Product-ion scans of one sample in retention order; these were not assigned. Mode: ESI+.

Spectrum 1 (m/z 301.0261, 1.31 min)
107.0634(10)
108.0724(20)
159.0814(4)
169.0652(5)
185.0851(50)
186.0930(100)
187.0961(13)
204.0349(11)
206.0343(6)
219.0444(9)
221.0613(65)
222.0624(6)
223.0600(22)

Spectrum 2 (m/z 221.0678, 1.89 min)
107.0643(23)
108.0723(65)
159.0839(5)
169.0670(7)
170.0718(5)
185.0856(69)
186.0927(100)
187.0954(9)

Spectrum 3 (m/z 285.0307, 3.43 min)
92.0535(71)
108.0483(100)
109.0516(5)
110.0639(11)
120.0590(5)
130.0203(12)
156.0146(97)
157.0173(5)

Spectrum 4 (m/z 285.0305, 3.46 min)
92.0538(71)
108.0482(100)
109.0513(5)
110.0642(9)
130.0203(9)
156.0149(86)
157.0174(5)

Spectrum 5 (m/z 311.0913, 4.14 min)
92.0537(20)
108.0482(35)
154.0647(10)
155.0723(8)
156.0149(39)
156.0802(100)
157.0837(6)
173.0617(7)
218.0259(9)
230.0833(4)
245.1058(11)

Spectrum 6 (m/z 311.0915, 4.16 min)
92.0536(25)
108.0480(39)
141.0566(4)
154.0644(12)
155.0724(7)
156.0147(39)
156.0799(100)
157.0830(6)
173.0612(8)
218.0253(7)
230.0825(5)
245.1053(10)

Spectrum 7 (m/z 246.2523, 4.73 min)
70.0696(49)
88.0809(55)
97.9963(24)
102.0954(44)
106.0909(100)
202.2160(25)
228.2360(87)

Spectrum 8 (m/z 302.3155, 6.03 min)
106.0905(63)
240.2695(41)
284.2968(100)

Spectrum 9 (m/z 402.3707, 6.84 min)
283.2661(100)
284.2682(19)
400.3844(5)

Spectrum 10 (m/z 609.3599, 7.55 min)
607.3237(100)

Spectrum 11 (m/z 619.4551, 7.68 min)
329.9652(6)
331.9566(9)
393.9738(14)
413.9768(9)
415.9738(9)
455.9890(16)
475.9915(15)
477.9951(29)
540.0063(100)
541.0080(10)
558.0172(25)

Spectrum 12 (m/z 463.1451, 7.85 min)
73.0497(4)
149.0475(6)
207.0348(6)
223.0663(59)
224.0659(13)
225.0467(72)
226.0460(24)
227.0404(8)
281.0509(19)
282.0539(6)
283.0322(8)
285.0132(17)
297.0837(6)
299.0645(100)
300.0657(32)
301.0626(9)
355.0710(13)
356.0777(5)

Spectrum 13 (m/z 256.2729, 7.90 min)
88.0779(55)
102.0952(100)
130.1263(33)

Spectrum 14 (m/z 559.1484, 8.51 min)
223.0661(68)
224.0652(49)
225.0467(67)
226.0461(37)
227.0430(52)
283.0549(20)
285.0151(40)
286.0153(28)
287.0110(60)
299.0649(54)
300.0649(39)
301.0674(66)
355.0735(55)
356.0722(71)
357.0675(100)
358.0699(53)
373.1027(22)
557.3982(20)

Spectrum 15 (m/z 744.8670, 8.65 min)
108.0888(62)
117.0933(83)
157.1255(52)
175.1359(88)
447.2931(58)
467.3074(64)
496.3347(79)
525.3588(100)
737.5007(73)

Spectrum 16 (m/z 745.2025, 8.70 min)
115.0781(94)
117.0951(100)
186.1272(78)
233.1767(93)
380.2488(80)
389.2676(76)
679.4590(86)
737.5030(72)

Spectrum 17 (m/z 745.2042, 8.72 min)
117.0931(83)
175.1367(64)
389.2552(100)
409.2678(80)
447.2937(82)
467.3129(66)
496.3358(70)
737.5046(75)

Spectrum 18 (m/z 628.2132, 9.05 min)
73.0522(5)
91.0613(6)
149.0491(6)
167.0602(6)
223.0667(45)
224.0659(8)
225.0455(23)
226.0456(6)
267.0022(6)
281.0539(11)
285.0111(28)
286.0097(9)
287.0088(6)
297.0841(9)
299.0645(47)
300.0651(11)
301.0629(5)
303.0203(5)
355.0710(100)
356.0728(35)
357.0700(17)
359.0314(23)
360.0324(10)
361.0272(5)
371.1036(28)
372.1051(8)
373.0991(7)
429.0887(7)

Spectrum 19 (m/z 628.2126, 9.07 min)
73.0515(10)
91.0609(7)
149.0472(6)
167.0587(7)
223.0662(55)
224.0672(16)
225.0450(23)
267.0007(9)
281.0524(11)
285.0114(44)
286.0121(11)
287.0071(5)
297.0831(10)
299.0639(46)
300.0651(15)
301.0638(6)
341.0218(5)
355.0709(100)
356.0710(33)
357.0683(20)
359.0308(25)
360.0323(8)
361.0257(6)
371.1019(22)
372.1044(10)
373.0906(7)
429.0912(10)
430.0896(5)

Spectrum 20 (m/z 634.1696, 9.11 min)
99.0844(47)
175.1364(54)
224.0669(35)
225.0607(73)
286.9996(34)
301.0617(45)
355.0717(62)
357.0692(100)
358.0700(53)
361.0312(34)
631.4356(46)

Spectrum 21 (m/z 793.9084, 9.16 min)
115.0772(57)
117.0938(100)
186.1241(86)
215.1452(66)
438.2946(62)
453.2928(60)
482.3158(66)
496.3372(64)
791.5908(73)

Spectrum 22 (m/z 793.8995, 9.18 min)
108.0872(60)
117.0930(100)
133.0919(73)
233.1774(66)
467.3060(59)
753.4794(62)
791.6019(81)

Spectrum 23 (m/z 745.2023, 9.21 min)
99.0843(46)
108.0894(35)
115.0787(31)
117.0945(91)
175.1363(56)
389.2470(38)
409.2674(32)
438.2933(40)
447.2945(65)
467.3102(56)
467.8144(29)
469.3167(28)
496.3325(32)
525.8524(33)
737.4992(45)
743.2482(33)
743.4990(100)

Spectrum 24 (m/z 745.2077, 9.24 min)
99.0866(27)
117.0936(75)
175.1389(25)
186.1235(28)
284.8219(28)
389.2496(24)
496.3299(37)
505.3335(27)
525.3366(23)
554.3720(24)
612.4163(32)
621.4099(24)
737.5009(27)
743.2663(22)
743.5054(100)

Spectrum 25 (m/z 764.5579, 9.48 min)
81.0368(29)
81.0754(29)
87.0507(43)
108.0887(61)
115.0790(43)
117.0939(99)
137.1102(78)
157.1246(48)
175.1356(100)
177.1259(26)
186.1278(59)
233.1780(60)
313.2019(28)
380.2484(36)
389.2516(54)
409.2727(48)
433.2742(35)
438.2883(51)
447.2961(39)
496.3413(45)
525.8447(35)
563.3812(27)
583.4031(48)
621.4155(40)
679.4598(56)
680.4678(31)
719.5155(28)
761.5666(30)

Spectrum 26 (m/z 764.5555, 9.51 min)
87.0478(33)
99.0848(27)
108.0890(54)
115.0782(39)
117.0948(100)
133.0933(23)
137.1113(42)
157.1241(29)
166.1288(23)
175.1373(85)
186.1265(54)
233.1781(35)
291.2230(32)
313.1962(24)
380.2472(23)
409.2689(32)
438.2903(25)
447.3081(24)
467.3074(22)
496.3381(23)
496.8318(24)
505.3335(47)
525.3545(33)
563.3773(33)
621.4171(33)
737.4960(31)
744.8394(20)
761.5668(22)

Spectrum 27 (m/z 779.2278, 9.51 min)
108.0916(31)
117.0956(100)
175.1355(57)
186.1293(30)
215.1452(26)
233.1797(47)
331.2223(23)
402.2593(33)
438.2906(59)
438.7946(30)
460.3046(26)
467.3153(52)
489.3322(24)
496.3313(25)
496.8235(27)
505.3368(54)
518.3463(37)
518.8464(41)
525.3557(29)
576.3804(23)
641.4247(22)
679.4584(26)
693.9857(34)
737.5060(32)
776.5028(23)
776.7662(33)
777.0231(41)
777.2870(29)

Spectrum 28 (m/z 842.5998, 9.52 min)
87.0482(85)
99.0835(41)
115.0782(61)
117.0915(100)
157.1281(51)
175.1311(38)
177.1173(32)
186.1265(81)
380.2566(39)
409.2698(42)
438.2770(31)
460.2988(31)
467.8101(37)
795.5472(37)

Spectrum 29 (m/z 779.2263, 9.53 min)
117.0951(100)
157.1059(52)
157.1238(40)
233.1788(44)
284.8134(54)
331.2076(38)
373.2357(55)
402.2623(56)
409.7753(47)
438.2977(45)
447.2948(73)
448.2988(44)
460.3029(74)
460.8022(51)
467.3042(65)
489.3242(78)
496.3353(65)
505.3452(46)
518.3365(61)
554.3745(43)
563.3770(55)
612.4205(52)
621.4208(38)
641.4257(38)
679.4590(47)
776.5209(42)
776.7728(70)
777.2786(61)

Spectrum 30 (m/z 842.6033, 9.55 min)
87.0485(82)
108.0920(58)
115.0795(64)
117.0944(100)
166.1317(69)
175.1355(67)
233.1747(96)
417.2740(57)
438.2861(74)
496.3308(67)
526.3575(50)
563.3692(57)
583.4058(55)
584.8964(56)
679.4621(50)
707.1633(55)
795.5356(72)

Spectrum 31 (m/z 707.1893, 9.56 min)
73.0515(23)
167.0580(32)
184.0770(37)
223.0644(75)
224.0668(23)
225.0492(27)
225.0606(30)
226.0477(18)
227.0410(17)
285.0126(26)
286.0097(23)
287.0094(14)
299.0643(56)
300.0604(34)
301.0591(33)
355.0709(65)
356.0725(78)
357.0675(100)
358.0720(39)
359.0266(27)
359.0618(17)
360.0283(44)
361.0272(40)
362.0280(29)
371.1069(17)
373.0983(17)
429.0933(19)
431.0845(26)

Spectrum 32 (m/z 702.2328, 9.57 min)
73.0513(8)
149.0479(9)
167.0580(7)
184.0770(11)
223.0656(49)
224.0673(11)
225.0461(14)
266.9996(7)
281.0515(14)
285.0109(28)
286.0114(9)
287.0076(6)
297.0839(10)
299.0641(48)
300.0649(12)
341.0208(10)
355.0708(100)
356.0717(37)
357.0694(20)
359.0309(47)
360.0293(12)
361.0269(9)
371.1016(31)
372.1042(7)
373.0981(11)
429.0901(28)
430.0891(10)
445.1172(7)

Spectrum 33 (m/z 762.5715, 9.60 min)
87.0487(59)
99.0852(58)
108.0896(52)
115.0783(52)
117.0945(100)
137.1095(35)
157.1264(37)
175.1334(68)
186.1281(36)
195.1494(40)
233.1755(47)
371.2442(29)
380.2545(22)
389.2505(34)
409.2693(48)
409.7699(29)
447.2972(67)
467.3065(23)
496.3279(59)
496.8326(23)
505.3364(47)
525.3499(41)
563.3766(59)
583.8902(31)
621.4189(43)
622.4283(24)
679.4590(27)
737.4969(34)

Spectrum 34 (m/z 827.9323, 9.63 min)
87.0489(92)
108.0890(73)
115.0788(48)
117.0945(100)
137.1116(40)
157.1248(65)
175.1379(99)
186.1277(98)
195.1518(58)
233.1790(98)
291.2161(55)
389.2527(51)
402.2664(59)
447.2961(37)
467.3095(63)
467.8177(49)
505.3356(51)
511.3295(35)
563.3743(55)
583.3857(36)
621.4258(39)
661.4634(38)
679.4546(64)
779.2079(83)
824.0488(70)
824.5775(35)
825.5429(39)

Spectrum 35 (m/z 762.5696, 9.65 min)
81.0364(40)
99.0838(37)
108.0899(61)
115.0806(32)
117.0948(100)
137.1112(31)
157.1262(44)
166.1338(36)
175.1363(85)
177.1224(32)
186.1281(30)
233.1753(70)
389.2501(33)
409.2654(43)
409.7626(31)
447.2936(48)
467.3098(49)
467.8109(38)
496.3302(69)
496.8365(32)
497.3336(30)
505.3357(44)
525.3555(57)
554.3743(31)
563.3828(35)
621.4159(68)
679.4586(30)
737.5019(36)

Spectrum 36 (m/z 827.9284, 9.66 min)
81.0371(27)
108.0888(25)
115.0799(59)
117.0955(100)
157.1257(57)
166.1339(30)
175.1372(70)
186.1299(24)
195.1515(25)
215.1490(24)
233.1761(35)
313.1947(30)
467.8127(27)
475.3002(26)
554.8877(22)
562.8742(28)
621.4141(26)
679.4872(23)
737.5084(22)
824.5610(54)
825.5443(25)

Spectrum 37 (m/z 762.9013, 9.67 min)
108.0902(70)
115.0797(33)
117.0953(100)
137.1102(38)
157.1248(49)
166.1307(40)
175.1354(40)
186.1272(59)
233.1766(54)
380.2435(34)
389.2513(47)
409.2695(31)
409.7728(27)
438.2890(61)
447.2933(60)
467.3119(50)
496.3284(53)
496.8327(65)
505.3361(51)
525.3488(57)
525.8561(30)
554.3723(39)
554.8761(29)
563.3815(49)
621.4181(38)
641.4385(36)
679.4624(38)
737.5014(31)

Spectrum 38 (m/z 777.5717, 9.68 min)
99.0845(54)
117.0915(49)
133.0863(31)
137.1104(35)
175.1353(73)
322.2007(41)
373.2408(35)
380.2404(52)
402.2621(46)
402.7615(32)
409.2715(48)
409.7731(61)
431.2808(48)
433.2744(39)
438.2933(44)
447.2936(32)
467.8148(38)
489.3248(100)
496.3297(40)
505.3286(44)
525.8545(40)
583.4003(35)
621.4170(40)
679.4630(41)
693.9802(30)
732.4977(34)
732.7361(33)
737.5147(53)

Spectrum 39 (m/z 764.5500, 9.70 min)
87.0481(46)
99.0845(55)
108.0896(50)
117.0955(98)
137.1105(33)
157.1252(51)
175.1348(83)
186.1287(39)
233.1749(43)
273.1897(25)
380.2452(49)
389.2538(49)
409.2685(50)
438.2898(84)
447.2940(100)
467.3093(78)
496.3296(76)
496.8392(50)
505.3333(38)
525.3540(47)
525.8528(41)
554.3712(43)
554.8872(25)
563.3775(35)
612.9189(24)
621.4172(39)
679.4612(59)
737.5032(86)

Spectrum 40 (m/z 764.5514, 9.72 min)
87.0479(36)
99.0840(36)
108.0903(48)
117.0955(87)
157.1253(52)
175.1357(61)
186.1280(31)
233.1763(44)
273.1945(31)
351.2287(37)
380.2422(47)
389.2560(45)
409.2697(44)
438.2916(66)
438.7878(37)
447.2932(69)
467.3124(100)
467.8131(37)
496.3288(81)
496.8354(45)
505.3321(49)
525.3489(47)
525.8533(44)
554.3742(54)
583.8961(34)
621.4163(46)
679.4614(43)
737.5031(48)

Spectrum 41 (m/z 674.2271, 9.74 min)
59.0541(53)
108.0906(80)
117.0948(100)
166.1326(54)
371.2300(51)
395.2469(47)
438.2925(63)
496.3292(48)
504.3326(56)
554.3627(60)
670.9593(47)

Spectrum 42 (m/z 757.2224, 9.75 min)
117.0941(65)
157.1069(28)
175.1356(44)
186.1278(36)
313.2005(25)
380.2480(45)
389.2513(43)
409.2689(77)
409.7711(37)
429.2861(23)
438.2920(82)
438.7931(41)
447.2938(46)
467.3147(62)
467.8119(46)
496.3338(100)
496.8341(42)
525.3533(58)
525.8551(33)
554.3761(50)
554.8734(22)
583.3912(34)
612.9161(22)
621.4229(25)
679.4590(28)
754.5089(28)
754.7632(48)
755.0067(21)

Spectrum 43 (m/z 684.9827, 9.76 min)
117.0941(80)
431.2824(59)
547.3684(51)
555.3646(44)
641.4377(50)
681.4603(51)
683.4768(100)

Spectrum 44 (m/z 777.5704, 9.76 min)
117.0941(89)
157.1274(45)
175.1363(86)
284.8123(65)
373.2389(49)
389.2520(77)
438.2899(51)
438.7946(74)
460.8017(55)
467.3096(87)
467.8153(100)
489.3299(62)
496.3302(77)
505.3395(60)
525.3551(48)
554.3730(48)
554.8734(49)
563.3742(79)
634.4214(46)
679.4619(45)
693.9968(56)
719.5022(54)
732.4950(61)
732.7407(74)
732.9886(68)
733.4518(49)
737.5136(58)
774.1801(53)

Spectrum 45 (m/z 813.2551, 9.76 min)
99.0858(93)
108.0931(65)
115.0791(86)
117.0968(99)
137.1103(79)
157.1082(66)
157.1283(98)
175.1350(83)
179.1211(66)
186.1282(65)
233.1788(98)
284.8222(83)
291.2174(68)
395.2565(60)
764.1904(100)
764.5311(74)
764.8688(78)
809.5461(90)
810.5409(86)

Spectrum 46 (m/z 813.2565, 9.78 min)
87.0492(30)
108.0889(53)
115.0797(55)
117.0962(100)
137.1072(38)
157.1276(27)
166.1335(25)
175.1375(45)
284.8157(25)
371.2508(25)
389.2538(30)
679.4565(26)
764.1995(68)
764.5361(82)
795.5451(27)
809.5536(29)
810.5414(44)
810.8977(30)
811.5421(31)

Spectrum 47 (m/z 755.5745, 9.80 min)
99.0841(21)
117.0946(46)
175.1358(37)
186.1266(26)
313.1999(24)
351.2255(27)
380.2490(66)
380.7504(25)
389.2530(40)
409.2688(85)
409.7714(35)
438.2888(100)
438.7910(37)
447.2949(52)
467.3127(97)
467.8130(43)
496.3314(95)
496.8313(40)
505.3323(30)
525.3515(72)
525.8538(31)
554.3715(54)
554.8756(34)
583.3924(34)
583.8956(21)
612.4136(22)
612.9150(27)
679.4641(21)

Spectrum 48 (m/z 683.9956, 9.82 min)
133.0877(67)
177.1158(62)
233.1770(67)
438.2957(83)
460.3046(76)
554.3687(91)
674.2084(56)
679.4733(53)
680.4561(100)
680.7394(83)
680.9741(95)
681.2095(88)

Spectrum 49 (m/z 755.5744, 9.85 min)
117.0940(61)
157.1270(25)
175.1365(31)
233.1790(32)
342.2226(29)
351.2269(40)
371.2399(33)
380.2491(72)
389.2525(41)
409.2698(97)
409.7705(35)
438.2898(97)
438.7958(33)
447.2927(59)
467.3102(73)
467.8158(44)
496.3309(100)
496.8359(57)
505.3394(37)
525.3544(77)
525.8564(39)
554.3761(38)
554.8730(31)
563.3758(25)
583.3939(49)
612.4158(27)
679.4563(29)
737.5007(25)

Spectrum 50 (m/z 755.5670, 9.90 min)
117.0949(29)
175.1360(29)
186.1259(22)
233.1771(19)
313.2025(25)
342.2211(26)
351.2277(35)
371.2392(20)
380.2488(65)
380.7515(22)
389.2507(36)
409.2682(68)
409.7725(29)
438.2915(95)
438.7918(40)
447.2941(42)
467.3112(100)
467.8107(38)
496.3339(71)
496.8328(42)
505.3349(27)
525.3550(65)
525.8508(30)
554.3744(37)
554.8796(21)
583.3953(32)
641.9351(19)
737.5059(24)

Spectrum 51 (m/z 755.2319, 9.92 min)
117.0952(50)
175.1371(26)
186.1270(24)
342.2170(28)
351.2259(21)
371.2430(21)
380.2471(83)
389.2523(55)
409.2684(77)
409.7725(35)
438.2922(100)
438.7911(33)
447.2953(42)
467.3099(98)
467.8104(50)
496.3313(66)
496.8342(32)
505.3328(31)
525.3521(62)
525.8523(24)
554.3716(49)
554.8764(37)
583.3912(34)
583.8923(19)
612.4139(20)
641.4351(18)
679.4612(20)
737.5015(21)

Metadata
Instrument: impact
Method: LC-MS C18 positive ESI, maXis Impact
Run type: blank
Keywords: Chagas, fecal, Trypanosoma cruzi
Repository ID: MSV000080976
